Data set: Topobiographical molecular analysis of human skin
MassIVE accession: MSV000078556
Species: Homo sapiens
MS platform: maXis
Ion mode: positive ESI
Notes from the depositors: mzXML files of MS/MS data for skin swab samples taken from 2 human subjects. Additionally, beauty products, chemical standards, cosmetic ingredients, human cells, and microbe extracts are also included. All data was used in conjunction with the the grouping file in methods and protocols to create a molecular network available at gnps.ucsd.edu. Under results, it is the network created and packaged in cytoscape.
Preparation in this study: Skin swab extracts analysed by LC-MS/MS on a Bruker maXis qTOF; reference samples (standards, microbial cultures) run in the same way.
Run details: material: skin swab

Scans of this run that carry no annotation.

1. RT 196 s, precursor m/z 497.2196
{"peakList": [[151.039,100.0],[185.080,28.3],[313.091,26.1],[169.049,13.3],[295.080,13.0],[152.042,8.5],[153.054,8.5],[314.094,6.0],[125.060,5.8],[123.043,5.3],[170.051,5.1],[337.100,4.4],[275.089,4.2],[495.218,3.6],[289.143,3.1]]}

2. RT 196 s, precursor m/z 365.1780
{"peakList": [[363.180,100.0],[195.096,89.7],[191.141,82.4],[233.078,58.8],[259.046,58.8],[251.161,53.0],[243.100,48.5],[349.199,44.1],[227.131,42.6],[288.116,39.7],[295.096,39.7],[129.994,38.2],[286.104,38.2],[153.084,36.8],[191.086,36.8],[229.095,36.8],[236.094,36.8],[278.150,36.8],[318.178,36.8],[279.083,35.3],[282.097,35.3],[217.184,33.8],[261.143,33.8],[269.152,33.8],[328.221,33.8],[333.124,33.8],[139.046,32.4],[185.126,32.4],[220.088,32.4],[223.158,32.4],[363.430,32.4],[160.054,30.9],[203.109,30.9],[211.095,30.9],[258.182,30.9],[265.142,30.9]]}

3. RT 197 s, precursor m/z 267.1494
{"peakList": [[265.139,100.0],[249.150,60.5],[231.132,53.5],[192.091,51.2],[245.047,45.3],[163.108,37.2],[263.058,37.2],[164.084,36.1],[189.137,33.7],[203.142,33.7],[109.102,31.4],[160.087,31.4],[108.043,30.2],[214.107,29.1],[250.140,29.1],[110.036,27.9],[149.094,27.9],[202.105,27.9],[205.080,27.9],[213.124,27.9],[233.115,27.9],[249.113,27.9],[103.055,26.7],[148.989,26.7],[167.067,26.7],[180.080,26.7],[205.115,26.7],[208.259,26.7],[173.126,25.6],[178.087,25.6],[179.068,25.6],[181.012,25.6],[187.078,25.6],[219.084,25.6],[233.151,25.6],[99.082,24.4]]}

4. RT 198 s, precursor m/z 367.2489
{"peakList": [[365.135,100.0],[251.125,36.6],[365.195,15.0],[309.168,13.8],[252.131,7.8],[365.227,7.0],[195.098,5.8],[293.133,4.2],[243.096,4.0],[169.069,3.3],[207.103,3.1],[249.153,3.1]]}

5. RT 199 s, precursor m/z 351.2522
{"peakList": [[333.204,100.0],[349.161,90.0],[349.196,71.9],[237.118,54.6],[183.097,50.9],[334.206,50.0],[333.166,40.0],[293.133,37.3],[335.188,33.6],[143.108,32.7],[294.137,32.7],[295.146,32.7],[192.076,26.4],[105.032,25.5],[229.107,25.5],[235.093,25.5],[125.096,24.5],[191.114,24.5],[230.077,24.5],[265.135,24.5],[99.080,23.6],[123.044,23.6],[238.129,23.6],[264.136,23.6],[337.156,23.6],[340.663,23.6],[95.082,22.7],[151.107,22.7],[159.158,22.7],[185.085,22.7],[207.041,22.7],[231.179,22.7],[242.116,22.7],[249.072,22.7],[281.135,22.7],[109.097,21.8]]}

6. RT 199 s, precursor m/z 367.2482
{"peakList": [[365.136,100.0],[251.125,35.8],[365.195,30.5],[309.167,12.6],[310.171,7.4],[293.131,5.5],[105.032,4.9],[127.039,4.7],[351.209,4.7],[282.090,4.5],[252.125,4.3],[318.100,4.3],[352.182,4.3],[155.110,4.2],[190.114,4.1],[203.104,4.1],[235.136,4.1],[311.185,3.9],[234.125,3.8],[179.113,3.6],[271.122,3.6],[191.081,3.4],[200.103,3.4],[359.130,3.4],[120.999,3.2],[189.134,3.2],[249.060,3.2],[272.082,3.2],[272.141,3.2],[287.208,3.2],[289.169,3.2],[303.076,3.2],[331.189,3.2],[332.181,3.2],[109.073,3.1],[121.098,3.1]]}

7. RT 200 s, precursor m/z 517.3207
{"peakList": [[211.169,100.0],[193.158,28.5],[212.172,18.7],[135.116,18.3],[209.153,14.4],[337.102,12.1],[289.097,11.0],[109.099,10.7],[175.146,9.4],[305.135,9.4],[107.086,7.3],[163.062,7.3],[223.167,6.8],[233.078,6.2],[307.102,6.0],[149.096,5.9],[191.140,5.9],[151.115,5.2],[279.202,5.2],[173.079,5.0],[278.146,5.0],[376.111,5.0],[127.040,4.8],[393.161,4.8],[111.077,4.6],[195.133,4.6],[153.131,4.4],[443.205,4.4],[116.056,4.3],[129.068,4.3],[196.129,4.3],[234.078,4.3],[251.195,4.3],[267.169,4.3],[307.195,4.3],[109.065,4.1]]}

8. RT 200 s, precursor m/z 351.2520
{"peakList": [[349.199,100.0],[235.091,65.2],[236.094,39.1],[349.163,38.0],[230.119,32.6],[289.129,30.4],[322.144,30.4],[255.086,29.3],[109.069,28.2],[139.081,28.2],[105.034,27.2],[207.147,27.2],[249.145,27.2],[259.125,27.2],[107.051,26.1],[165.094,26.1],[224.091,26.1],[295.215,26.1],[148.994,25.0],[224.115,25.0],[248.195,25.0],[121.065,23.9],[129.082,23.9],[134.104,23.9],[251.154,23.9],[280.196,23.9],[296.196,23.9],[315.131,23.9],[191.108,22.8],[217.072,22.8],[237.160,22.8],[295.143,22.8],[108.993,21.7],[110.021,21.7],[121.098,21.7],[125.092,21.7]]}

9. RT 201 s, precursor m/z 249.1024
{"peakList": [[146.069,100.0],[170.058,87.1],[147.116,83.9],[123.084,80.7],[209.034,80.7],[131.086,77.4],[247.127,77.4],[95.090,74.2],[129.032,74.2],[145.075,74.2],[149.057,74.2],[150.041,74.2],[195.097,74.2],[109.097,71.0],[127.055,67.7],[130.044,67.7],[202.048,67.7],[210.066,67.7],[215.017,67.7],[226.108,67.7],[97.011,64.5],[117.065,64.5],[139.024,64.5],[173.105,64.5],[179.038,64.5],[190.153,64.5],[192.995,64.5],[202.082,64.5],[215.135,64.5],[219.092,64.5],[155.063,61.3],[207.860,61.3],[217.053,61.3],[231.062,58.1]]}

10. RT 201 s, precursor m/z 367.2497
{"peakList": [[365.135,100.0],[365.191,25.2],[251.124,20.4],[309.166,9.9],[293.134,5.8],[243.100,5.0],[333.204,4.7],[291.156,4.3],[179.106,3.9],[267.115,3.9],[252.132,3.8],[311.208,3.7],[163.074,3.5],[331.187,3.5],[138.065,3.0],[199.097,3.0],[204.793,3.0]]}

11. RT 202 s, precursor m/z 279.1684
{"peakList": [[211.075,100.0],[232.170,91.9],[225.088,79.7],[237.090,78.2],[115.055,38.1],[132.055,26.9],[223.076,24.4],[103.053,22.8],[277.146,22.3],[221.060,21.3],[131.049,19.8],[146.073,19.8],[233.174,19.8],[158.103,19.3],[238.090,17.8],[156.093,16.8],[165.071,16.8],[190.077,16.8],[226.089,16.8],[243.128,16.2],[199.078,15.7],[212.080,15.7],[200.120,15.2],[205.066,14.7],[117.088,14.2],[109.064,13.7],[200.071,13.7],[277.076,13.7],[107.047,13.2],[157.072,13.2],[128.060,12.7],[133.074,12.7],[118.058,12.2],[125.103,12.2],[149.028,12.2],[168.088,12.2]]}

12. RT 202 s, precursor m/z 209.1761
{"peakList": [[149.058,100.0],[105.033,44.4],[153.089,22.1],[109.064,14.4],[133.100,13.6],[207.139,13.3],[127.073,11.7],[149.130,10.6],[151.114,10.4],[109.101,10.1],[191.142,10.1],[111.078,9.8],[99.079,8.2],[107.088,8.0],[179.006,8.0],[165.083,7.7],[167.131,7.7],[128.059,7.2],[147.117,6.9],[192.146,6.9],[134.108,6.6],[141.085,6.4],[153.053,6.4],[192.085,6.4],[207.092,6.4],[99.042,6.1],[108.090,6.1],[125.026,6.1],[151.076,6.1],[155.058,6.1],[186.975,6.1],[207.067,6.1],[91.050,5.9],[105.071,5.9],[119.086,5.9],[120.088,5.9]]}

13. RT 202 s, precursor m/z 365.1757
{"peakList": [[251.126,100.0],[105.067,72.7],[331.189,49.4],[243.141,48.1],[345.193,46.7],[363.179,46.7],[122.069,41.6],[231.123,40.3],[243.099,39.0],[321.123,39.0],[123.081,37.7],[197.055,37.7],[238.129,37.7],[101.061,36.4],[167.071,36.4],[293.173,36.4],[331.138,36.4],[197.123,35.1],[211.125,33.8],[247.076,33.8],[119.089,32.5],[236.962,32.5],[267.117,32.5],[147.066,31.2],[199.103,31.2],[201.046,31.2],[203.058,31.2],[310.196,31.2],[153.089,29.9],[175.112,29.9],[285.002,29.9],[299.126,29.9],[105.032,28.6],[132.969,28.6],[155.103,28.6],[156.065,28.6]]}

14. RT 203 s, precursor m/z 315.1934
{"peakList": [[149.060,100.0],[279.138,33.8],[105.033,17.0],[150.062,15.1],[115.054,7.5],[106.037,6.7],[280.143,6.6],[241.092,5.8],[151.064,5.3],[237.094,5.0],[131.050,4.7],[281.162,4.7],[107.049,4.6],[293.156,4.4],[211.075,4.2],[298.155,4.1],[211.144,3.9],[177.062,3.6],[296.197,3.6],[191.072,3.4],[213.113,3.4],[225.095,3.4],[157.083,3.2],[197.116,3.2],[213.049,3.2],[109.064,3.1],[109.099,3.1],[117.056,3.1],[199.078,3.1],[201.131,3.1],[216.107,3.1],[263.135,3.1],[307.145,3.1]]}

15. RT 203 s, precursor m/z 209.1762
{"peakList": [[149.059,100.0],[105.032,43.7],[93.073,14.3],[153.091,14.0],[165.122,14.0],[173.049,13.0],[109.104,11.9],[200.097,9.9],[128.061,9.6],[150.022,8.9],[137.055,8.5],[148.073,8.5],[119.083,7.8],[123.084,7.5],[141.098,7.5],[155.085,7.5],[166.058,7.5],[177.085,7.5],[191.057,7.5],[114.098,7.2],[147.088,7.2],[158.101,7.2],[181.083,7.2],[182.124,7.2],[104.051,6.8],[106.036,6.8],[107.087,6.8],[117.097,6.8],[119.052,6.8],[133.102,6.8],[137.102,6.8],[145.098,6.8],[151.113,6.8],[174.140,6.8],[193.158,6.8],[207.065,6.8]]}

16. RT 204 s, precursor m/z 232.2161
{"peakList": [[171.138,100.0],[230.048,18.7],[212.087,15.0],[197.013,11.7],[117.091,10.9],[173.044,10.9],[106.037,10.1],[106.085,10.1],[109.104,10.1],[215.026,9.6],[191.055,9.3],[105.035,9.1],[171.110,9.1],[215.070,7.8],[151.069,6.7],[158.068,6.7],[172.139,6.7],[193.059,6.7],[97.066,6.5],[117.003,6.5],[111.083,6.2],[132.019,6.2],[179.068,6.2],[195.134,6.2],[215.145,6.2],[222.074,6.2],[116.983,6.0],[133.054,6.0],[137.097,6.0],[159.067,6.0],[123.081,5.7],[133.095,5.7],[199.127,5.7],[209.071,5.7],[216.075,5.7],[217.058,5.7]]}

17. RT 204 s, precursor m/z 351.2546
{"peakList": [[349.197,100.0],[235.095,36.9],[333.204,36.0],[209.074,35.1],[307.138,29.7],[349.161,27.9],[281.126,26.1],[167.072,25.2],[112.051,24.3],[249.150,24.3],[151.101,23.4],[332.221,23.4],[121.069,22.5],[150.066,22.5],[123.117,21.6],[201.089,21.6],[215.009,21.6],[237.089,21.6],[294.151,21.6],[187.065,20.7],[196.068,20.7],[247.132,20.7],[251.162,20.7],[99.080,19.8],[139.107,19.8],[183.099,19.8],[192.080,19.8],[246.070,19.8],[249.183,19.8],[311.103,19.8],[315.732,19.8],[336.288,19.8],[147.080,18.9],[153.054,18.9],[191.056,18.9],[225.161,18.9]]}

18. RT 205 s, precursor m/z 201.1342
{"peakList": [[129.055,100.0],[111.044,99.1],[101.059,61.4],[183.101,22.6],[165.092,11.3],[130.057,9.3],[147.064,9.2],[155.108,9.1],[137.096,7.4],[112.048,7.2],[163.115,4.7],[181.129,4.2],[156.109,4.1],[199.162,3.8],[169.080,3.5],[142.068,3.3],[113.098,3.2],[159.055,3.2]]}

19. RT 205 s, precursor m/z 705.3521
{"peakList": [[181.050,100.0],[343.102,32.6],[365.136,15.9],[199.057,10.1],[153.052,9.9],[327.156,9.5],[137.057,7.9],[182.053,7.9],[163.077,6.0],[295.131,6.0],[366.137,5.3],[344.104,5.0],[345.173,5.0],[351.204,4.6],[365.190,4.1],[545.245,3.8],[144.094,3.6],[369.203,3.6],[95.049,3.5],[409.202,3.5],[353.228,3.2],[129.067,3.1],[367.202,3.1],[407.198,3.0],[486.295,3.0],[603.687,3.0],[670.395,3.0]]}

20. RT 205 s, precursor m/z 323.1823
{"peakList": [[323.181,100.0],[321.166,75.7],[287.165,35.7],[289.180,35.7],[307.188,33.6],[285.273,31.4],[223.131,27.1],[289.109,27.1],[225.146,22.9],[95.088,19.3],[224.094,19.3],[261.182,19.3],[107.084,18.6],[179.102,18.6],[188.070,18.6],[308.098,18.6],[131.073,17.9],[225.074,17.9],[227.107,17.9],[293.132,17.9],[141.036,17.1],[223.096,17.1],[231.088,17.1],[105.049,16.4],[123.081,16.4],[137.055,16.4],[141.161,16.4],[159.071,16.4],[123.011,15.7],[148.083,15.7],[153.074,15.7],[233.073,15.7],[286.091,15.7],[303.287,15.7],[130.984,15.0],[135.080,15.0]]}

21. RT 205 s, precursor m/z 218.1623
{"peakList": [[201.112,100.0],[183.101,24.0],[129.055,22.6],[111.044,17.4],[202.114,11.7],[101.061,7.5],[137.095,5.0],[130.055,3.9],[178.996,3.9],[185.012,3.3],[105.037,3.2],[185.153,3.2],[109.064,3.1]]}

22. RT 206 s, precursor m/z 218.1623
{"peakList": [[201.113,100.0],[129.053,25.6],[111.044,12.3],[202.115,10.3],[101.059,9.9],[183.102,7.4],[130.057,5.1],[123.051,4.5],[112.049,3.7],[215.045,3.7],[92.900,3.6],[209.062,3.6],[177.089,3.3],[108.992,3.1],[137.102,3.1],[185.017,3.1],[205.089,3.1],[209.095,3.1]]}

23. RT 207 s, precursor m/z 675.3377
{"peakList": [[151.039,100.0],[313.092,87.0],[169.048,20.0],[327.159,17.4],[365.135,17.0],[181.049,12.8],[314.095,12.0],[152.041,8.4],[337.104,7.2],[295.080,6.5],[137.060,5.8],[345.169,4.1],[182.053,3.4],[328.165,3.4],[343.102,3.4],[199.057,3.0],[219.102,3.0]]}

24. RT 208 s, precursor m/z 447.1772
{"peakList": [[249.076,100.0],[217.049,83.8],[331.116,55.5],[293.064,16.1],[117.069,14.7],[250.078,14.4],[115.054,13.4],[173.060,11.3],[189.055,11.0],[218.050,10.1],[190.063,10.0],[145.064,9.2],[237.105,8.2],[330.106,7.7],[155.060,7.6],[332.120,7.6],[385.125,7.3],[159.043,7.2],[383.112,6.3],[127.054,4.9],[181.048,4.9],[210.069,4.4],[205.083,4.2],[213.053,4.2],[299.092,4.1],[174.063,4.0],[294.067,4.0],[271.095,3.9],[251.078,3.9],[316.091,3.9],[272.074,3.6],[333.123,3.6],[171.054,3.4],[384.112,3.4],[270.047,3.3],[233.077,3.2]]}

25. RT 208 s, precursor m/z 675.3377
{"peakList": [[151.039,100.0],[313.091,52.4],[365.135,39.8],[169.049,29.2],[337.103,21.8],[137.056,14.2],[181.050,10.5],[314.095,9.6],[366.137,9.4],[221.115,9.0],[351.220,8.2],[163.076,8.0],[253.077,7.2],[335.185,7.0],[295.082,6.8],[365.196,6.8],[367.203,6.6],[337.199,5.8],[458.210,5.8],[361.194,5.7],[95.090,5.5],[202.178,5.5],[432.757,5.5],[195.120,5.3],[365.089,5.3],[432.001,5.3],[79.064,5.1],[123.084,4.9],[139.076,4.9],[201.128,4.9],[209.135,4.9],[295.191,4.9],[306.164,4.9],[344.099,4.9],[132.088,4.7],[141.060,4.7]]}

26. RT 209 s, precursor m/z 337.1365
{"peakList": [[335.182,100.0],[295.051,27.1],[306.864,27.1],[266.127,26.0],[282.157,26.0],[334.882,26.0],[177.094,25.0],[227.065,25.0],[323.191,25.0],[170.126,24.0],[222.154,24.0],[226.030,24.0],[319.139,24.0],[147.976,22.9],[181.111,22.9],[261.107,22.9],[292.156,22.9],[223.167,21.9],[254.125,21.9],[149.057,20.8],[203.022,20.8],[220.071,20.8],[240.097,20.8],[277.146,20.8],[303.161,20.8],[169.080,19.8],[203.067,19.8],[265.171,19.8],[209.122,18.8]]}

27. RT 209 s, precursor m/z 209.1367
{"peakList": [[149.060,100.0],[105.034,32.6],[123.082,13.3],[153.092,12.5],[173.130,12.0],[150.059,10.5],[107.086,8.8],[133.101,8.5],[191.068,8.5],[179.070,8.3],[138.103,7.8],[106.035,7.3],[168.114,7.3],[182.090,7.3],[193.126,7.0],[143.994,6.8],[111.077,6.5],[201.046,6.5],[207.135,6.5],[91.054,6.3],[105.070,6.3],[122.071,6.3],[123.121,6.3],[191.141,6.3],[191.166,6.3],[163.145,6.0],[118.043,5.8],[146.105,5.8],[199.850,5.8],[95.049,5.5],[127.077,5.5],[147.113,5.5],[149.098,5.5],[185.992,5.5],[115.077,5.3],[140.065,5.3]]}

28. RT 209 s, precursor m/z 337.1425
{"peakList": [[335.181,100.0],[261.069,22.2],[265.092,18.4],[213.162,15.7],[115.017,15.1],[121.065,15.1],[142.056,15.1],[193.067,15.1],[151.098,14.6],[129.093,14.1],[238.102,14.1],[292.152,14.1],[170.128,13.5],[119.080,13.0],[137.097,13.0],[218.087,13.0],[245.148,13.0],[246.301,13.0],[293.091,13.0],[149.091,12.4],[185.097,12.4],[186.095,12.4],[300.190,11.9],[306.123,11.9],[334.275,11.9],[127.109,11.4],[165.022,11.4],[189.066,11.4],[189.091,11.4],[163.112,10.8],[231.140,10.8],[247.135,10.8],[285.187,10.8],[109.068,10.3],[135.080,10.3],[141.091,10.3]]}

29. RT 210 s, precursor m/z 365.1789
{"peakList": [[363.174,100.0],[163.077,85.7],[243.099,69.0],[209.117,66.6],[363.217,65.5],[277.123,55.9],[183.140,51.2],[191.108,47.6],[193.122,47.6],[192.088,46.4],[109.101,44.0],[247.085,44.0],[289.188,44.0],[278.094,42.8],[211.058,41.7],[155.107,39.3],[219.175,36.9],[246.108,36.9],[347.179,36.9],[149.101,35.7],[171.066,35.7],[259.139,35.7],[195.096,34.5],[238.028,34.5],[200.111,33.3],[215.018,33.3],[321.274,33.3],[128.081,32.1],[221.102,32.1],[151.071,30.9],[201.091,30.9],[222.084,30.9],[244.112,30.9],[251.306,30.9],[265.093,30.9],[319.182,30.9]]}

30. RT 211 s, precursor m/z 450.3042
{"peakList": [[249.144,100.0],[247.084,59.0],[210.101,47.2],[278.143,45.1],[155.107,43.0],[201.096,41.7],[286.109,39.6],[229.074,38.2],[435.273,38.2],[277.149,35.4],[269.185,34.7],[401.180,33.3],[279.147,32.6],[211.063,27.1],[232.065,27.1],[413.258,27.1],[399.197,26.4],[417.214,25.7],[109.098,25.0],[230.079,25.0],[401.124,25.0],[434.258,25.0],[383.173,24.3],[335.137,22.9],[365.157,22.9],[413.211,22.9],[381.197,21.5],[431.179,21.5],[433.254,21.5],[366.153,20.8],[293.149,19.4],[354.657,19.4],[157.025,18.7],[265.074,18.7],[270.095,18.7],[275.051,18.7]]}

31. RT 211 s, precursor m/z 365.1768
{"peakList": [[363.179,100.0],[243.096,48.0],[253.124,32.3],[247.080,31.5],[167.071,30.7],[287.156,24.4],[278.140,22.8],[331.218,22.8],[108.082,22.0],[132.974,21.3],[149.132,21.3],[242.224,21.3],[279.103,21.3],[327.160,21.3],[163.079,20.5],[230.120,20.5],[135.114,18.9],[200.095,18.9],[209.092,18.9],[232.918,18.9],[273.190,18.9],[277.090,18.9],[143.084,18.1],[150.093,18.1],[159.115,18.1],[173.058,18.1],[194.135,18.1],[269.155,18.1],[281.102,18.1],[291.203,18.1],[311.128,18.1],[330.171,18.1],[128.067,17.3],[136.045,17.3],[137.060,17.3],[197.136,17.3]]}

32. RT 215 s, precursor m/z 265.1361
{"peakList": [[205.085,100.0],[173.060,55.9],[190.063,20.7],[265.140,20.5],[217.087,17.8],[115.053,13.1],[223.093,12.5],[145.064,12.2],[117.073,10.7],[128.063,10.2],[218.093,10.2],[173.095,9.4],[116.057,9.1],[129.067,8.9],[206.086,8.0],[102.046,7.3],[191.065,7.3],[123.082,6.7],[175.040,6.7],[156.054,6.2],[151.039,6.0],[195.128,6.0],[203.069,6.0],[145.100,5.8],[192.088,5.8],[183.105,5.6],[215.071,5.6],[227.158,5.6],[249.086,5.6],[136.121,5.3],[155.103,5.3],[177.049,5.3],[235.019,5.3],[131.047,5.1],[133.035,5.1],[137.059,5.1]]}

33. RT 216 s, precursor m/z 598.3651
{"peakList": [[184.073,100.0],[124.999,24.8],[595.335,19.4],[311.118,15.8],[185.078,15.3],[332.145,12.0],[596.354,10.9],[136.084,10.6],[217.128,9.8],[390.899,9.0],[353.197,8.4],[365.132,8.4],[290.165,7.6],[443.662,7.6],[257.171,7.4],[337.105,7.4],[453.007,7.4],[218.137,7.1],[337.796,7.1],[369.225,7.1],[372.695,7.1],[391.123,7.1],[442.272,7.1],[131.084,6.8],[389.210,6.8],[531.980,6.8],[167.111,6.5],[226.096,6.5],[258.074,6.5],[356.126,6.5],[581.022,6.5],[121.100,6.3],[163.074,6.3],[197.044,6.3],[199.044,6.3],[207.122,6.3]]}

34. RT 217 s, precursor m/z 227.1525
{"peakList": [[163.111,100.0],[209.116,73.9],[181.122,34.1],[135.116,28.0],[145.099,18.4],[149.059,18.4],[136.121,14.8],[191.142,13.8],[164.113,13.6],[107.086,13.3],[210.119,12.5],[209.150,11.6],[113.055,11.0],[121.102,10.6],[211.096,9.1],[105.032,8.7],[127.075,8.7],[173.098,8.7],[151.109,8.5],[192.113,8.1],[207.138,8.1],[105.068,8.0],[165.092,7.6],[146.103,7.2],[197.074,6.1],[139.076,5.9],[173.132,5.9],[182.124,5.9],[143.072,5.3],[119.086,5.1],[200.126,5.1],[183.003,4.9],[153.090,4.7],[169.124,4.7],[187.114,4.7],[203.109,4.7]]}

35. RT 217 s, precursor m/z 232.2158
{"peakList": [[106.086,100.0],[171.140,85.2],[172.141,15.8],[201.097,10.9],[214.181,10.9],[105.033,10.2],[190.073,9.9],[179.070,9.5],[162.063,8.8],[168.058,8.8],[107.094,8.5],[124.990,8.5],[139.074,8.5],[172.076,8.5],[210.105,8.5],[155.086,8.1],[169.095,8.1],[209.066,8.1],[158.051,7.7],[161.135,7.7],[187.076,7.7],[216.063,7.7],[128.115,7.4],[211.095,7.4],[95.945,7.0],[116.071,7.0],[121.063,7.0],[122.051,7.0],[200.078,7.0],[125.097,6.7],[187.146,6.7],[213.119,6.7],[214.122,6.7]]}

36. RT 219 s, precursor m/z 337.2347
{"peakList": [[335.186,100.0],[163.110,78.3],[228.124,71.7],[297.077,65.2],[187.087,58.7],[206.158,56.5],[185.085,54.4],[285.117,54.4],[99.044,52.2],[207.133,52.2],[252.132,52.2],[293.147,52.2],[175.111,50.0],[223.157,50.0],[225.173,50.0],[205.092,47.8],[320.064,47.8],[211.112,45.6],[215.106,45.6],[259.170,45.6],[267.146,45.6],[119.085,43.5],[145.062,43.5],[153.870,43.5],[249.042,43.5],[310.157,43.5],[319.197,43.5],[169.080,41.3],[196.104,41.3],[277.146,41.3],[317.210,41.3],[249.141,39.1],[265.141,37.0]]}

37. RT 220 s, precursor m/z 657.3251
{"peakList": [[181.049,100.0],[343.102,24.6],[321.149,10.9],[182.053,10.4],[199.061,8.9],[133.064,7.9],[107.048,7.7],[327.160,7.7],[439.288,7.0],[648.422,7.0],[357.163,6.4],[415.149,6.4],[171.062,6.2],[433.152,6.2],[221.119,6.1],[297.143,5.9],[499.692,5.9],[132.053,5.7],[153.055,5.7],[344.108,5.7],[339.153,5.5],[140.049,5.4],[145.064,5.4],[500.199,5.4],[265.012,5.2],[217.049,5.0],[396.239,5.0],[442.929,5.0],[262.152,4.8],[349.199,4.8],[350.210,4.8],[653.398,4.8],[131.089,4.6],[299.178,4.6],[357.200,4.6],[493.225,4.6]]}

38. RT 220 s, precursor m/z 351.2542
{"peakList": [[349.197,100.0],[349.164,58.6],[167.103,31.3],[275.160,22.7],[187.043,21.9],[151.117,21.1],[125.095,19.5],[232.102,19.5],[342.151,19.5],[169.103,18.7],[124.961,18.0],[147.049,18.0],[172.084,18.0],[263.164,18.0],[342.684,18.0],[109.062,17.2],[151.098,17.2],[167.072,17.2],[213.114,17.2],[217.081,17.2],[266.094,17.2],[108.989,16.4],[111.048,16.4],[127.041,16.4],[154.094,16.4],[163.069,16.4],[227.035,16.4],[262.154,16.4],[276.204,16.4],[333.205,16.4],[349.248,16.4],[151.066,15.6],[207.101,15.6],[217.134,15.6],[135.075,14.8],[173.040,14.8]]}

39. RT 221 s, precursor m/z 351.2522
{"peakList": [[349.198,100.0],[317.211,25.6],[349.166,24.4],[165.090,23.9],[183.104,21.6],[181.114,18.8],[271.093,16.5],[349.100,16.5],[179.001,15.9],[277.133,15.9],[195.102,14.8],[280.146,14.8],[108.055,14.2],[168.140,13.6],[207.098,13.6],[257.131,13.6],[263.142,13.6],[168.050,13.1],[183.140,13.1],[191.141,13.1],[205.172,13.1],[213.122,13.1],[219.096,13.1],[234.191,13.1],[284.083,13.1],[291.093,13.1],[165.130,12.5],[184.075,12.5],[238.154,12.5],[107.084,11.9],[114.100,11.9],[123.041,11.9],[124.972,11.9],[149.098,11.9],[163.964,11.9],[166.125,11.9]]}

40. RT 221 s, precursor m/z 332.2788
{"peakList": [[149.060,100.0],[279.196,40.8],[105.035,28.2],[280.198,21.6],[150.062,21.4],[297.204,12.2],[211.169,12.0],[109.063,9.2],[295.188,8.7],[145.101,8.5],[139.043,7.3],[175.094,7.3],[129.066,6.8],[113.100,6.6],[217.149,6.6],[181.053,6.1],[149.125,5.9],[212.171,5.9],[155.113,5.6],[183.102,5.6],[219.134,5.6],[313.105,5.6],[313.217,5.6],[98.065,5.4],[234.182,5.4],[259.142,5.4],[314.208,5.4],[322.969,5.4],[127.111,5.2],[164.109,5.2],[215.176,5.2],[233.190,5.2],[245.129,5.2],[262.191,5.2],[285.080,5.2],[134.026,4.9]]}
